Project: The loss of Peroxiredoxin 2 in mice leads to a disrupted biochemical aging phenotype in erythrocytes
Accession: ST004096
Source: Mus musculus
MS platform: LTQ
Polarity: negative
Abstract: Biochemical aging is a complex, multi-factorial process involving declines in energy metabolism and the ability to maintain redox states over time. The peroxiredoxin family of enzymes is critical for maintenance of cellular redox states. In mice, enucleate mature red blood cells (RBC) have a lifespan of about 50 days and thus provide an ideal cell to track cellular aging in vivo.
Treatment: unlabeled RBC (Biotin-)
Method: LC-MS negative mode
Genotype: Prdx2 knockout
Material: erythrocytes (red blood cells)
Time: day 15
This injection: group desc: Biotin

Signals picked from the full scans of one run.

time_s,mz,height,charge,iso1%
299,395.4,2.5e3,-,-
299,370.1,1.8e3,-,-
299,417.5,1.7e3,-,-
299,434.1,1.6e3,-,-
299,577.4,1.3e3,-,-
299,481.2,1.2e3,-,-
299,484.4,1.1e3,-,-
299,323.5,1.1e3,-,-
299,456.3,2.2e3,1,48
299,246.3,1.7e3,-,-
299,408.8,1.6e3,-,-
299,400.2,1.3e3,-,-
299,382.6,1.1e3,-,-
300,250.2,1.2e4,-,-
300,526.2,2.1e3,-,-
300,527.2,1.3e3,-,-
300,797.2,1.0e3,-,-
300,547.1,1.0e3,-,-
300,140.2,2.2e3,-,-
300,693.9,1.8e3,-,-
300,419.7,1.2e3,-,-
300,632.3,1.1e3,-,-
301,339.2,1.2e4,1,33
301,653.0,4.0e3,1,36
301,449.2,3.8e3,-,-
301,659.0,1.7e3,-,-
301,142.2,1.6e3,-,-
301,649.2,1.1e3,-,-
301,327.3,7.9e3,-,-
301,286.9,2.8e3,-,-
301,226.2,2.4e3,-,-
301,274.3,1.8e3,-,-
301,443.0,1.7e3,-,-
301,363.6,1.6e3,-,-
301,448.5,1.4e3,-,-
301,495.6,1.2e3,-,-
301,461.4,1.2e3,-,-
301,564.5,1.2e3,-,-
302,266.4,8.0e3,-,-
302,265.2,3.6e3,-,-
